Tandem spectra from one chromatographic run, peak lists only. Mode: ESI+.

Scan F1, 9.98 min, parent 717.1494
99.085 [3]
117.096 [4]
133.091 [3]
175.137 [3]
389.253 [3]
396.245 [2]
425.265 [2]
447.295 [5]
454.288 [2]
483.310 [3]
505.336 [4]
512.325 [3]
541.350 [2]
563.378 [3]
621.419 [3]
679.464 [3]
711.451 [2]
717.150 [100]

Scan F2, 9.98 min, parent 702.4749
117.096 [4]
157.126 [2]
175.138 [3]
389.254 [3]
403.251 [2]
432.272 [2]
447.295 [4]
461.294 [2]
490.314 [2]
505.335 [3]
563.376 [3]
621.419 [3]
667.426 [2]
679.460 [3]
699.469 [3]
699.722 [3]
699.972 [3]
702.475 [100]

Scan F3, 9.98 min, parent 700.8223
99.086 [16]
115.080 [16]
117.096 [33]
157.126 [16]
175.137 [22]
389.254 [16]
432.271 [16]
447.295 [26]
490.316 [17]
505.336 [21]
563.378 [21]
621.421 [19]
679.458 [23]
697.131 [30]
697.467 [83]
697.802 [100]
698.135 [50]
698.471 [28]

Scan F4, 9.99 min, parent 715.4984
115.080 [22]
117.095 [57]
175.137 [50]
233.179 [27]
389.253 [39]
447.295 [43]
454.287 [23]
483.307 [30]
505.336 [46]
563.377 [40]
621.418 [36]
653.405 [24]
679.462 [35]
711.454 [39]
711.805 [77]
712.142 [100]
712.476 [92]
712.812 [39]

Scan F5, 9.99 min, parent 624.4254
117.095 [3]
375.235 [2]
389.253 [4]
402.263 [2]
409.269 [2]
431.281 [3]
433.279 [3]
438.290 [2]
447.296 [6]
460.305 [2]
489.323 [2]
491.321 [2]
505.338 [4]
549.361 [2]
563.376 [3]
607.408 [2]
621.420 [4]
624.425 [100]

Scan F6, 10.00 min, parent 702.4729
117.095 [3]
175.137 [3]
389.254 [3]
432.270 [2]
438.289 [2]
447.293 [4]
461.291 [3]
490.314 [2]
505.335 [4]
519.336 [2]
563.378 [3]
621.419 [3]
667.421 [2]
679.460 [3]
699.472 [2]
699.721 [2]
699.972 [2]
702.473 [100]

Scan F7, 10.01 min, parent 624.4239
117.095 [2]
375.236 [2]
389.253 [4]
402.262 [2]
409.269 [2]
431.282 [2]
433.278 [3]
438.291 [2]
447.294 [4]
460.302 [2]
489.320 [2]
491.320 [3]
505.337 [3]
549.361 [2]
563.377 [3]
607.403 [3]
621.416 [4]
624.424 [100]

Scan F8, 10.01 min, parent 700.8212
117.096 [49]
133.090 [23]
175.136 [33]
389.253 [33]
403.249 [24]
409.267 [27]
447.294 [44]
461.292 [28]
490.315 [26]
505.333 [33]
519.333 [24]
563.375 [34]
621.417 [35]
679.462 [36]
697.130 [62]
697.464 [100]
697.801 [81]
698.135 [45]

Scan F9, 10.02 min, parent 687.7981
99.086 [2]
117.095 [3]
175.137 [3]
380.247 [2]
389.252 [3]
391.233 [2]
409.268 [2]
439.281 [3]
447.295 [4]
468.300 [3]
497.322 [2]
505.336 [4]
563.378 [3]
621.418 [3]
623.398 [2]
679.462 [3]
681.439 [2]
687.798 [100]

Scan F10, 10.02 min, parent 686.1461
117.095 [33]
175.136 [24]
389.251 [26]
439.281 [24]
447.292 [34]
468.302 [20]
505.335 [29]
563.376 [25]
621.419 [26]
679.460 [25]
681.437 [22]
682.453 [35]
682.697 [20]
682.791 [82]
682.947 [24]
683.126 [100]
683.458 [63]
683.795 [25]

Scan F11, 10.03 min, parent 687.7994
117.096 [4]
175.137 [2]
381.240 [2]
389.253 [3]
409.269 [2]
410.260 [3]
438.291 [2]
439.281 [3]
447.295 [4]
449.276 [2]
468.302 [3]
497.323 [3]
505.336 [4]
563.377 [3]
621.418 [4]
679.459 [4]
681.442 [2]
687.800 [100]

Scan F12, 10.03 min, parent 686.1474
117.096 [41]
175.137 [39]
389.252 [38]
410.262 [26]
439.282 [28]
447.295 [45]
468.304 [31]
505.338 [39]
526.343 [31]
563.378 [31]
621.419 [40]
679.461 [33]
681.442 [32]
682.453 [50]
682.793 [90]
683.127 [100]
683.461 [61]
683.800 [25]

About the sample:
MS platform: impact
Study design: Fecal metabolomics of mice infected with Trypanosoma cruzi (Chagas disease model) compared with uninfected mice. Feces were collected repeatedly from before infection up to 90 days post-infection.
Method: LC-MS C18 positive ESI, maXis Impact
Run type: pooled QC
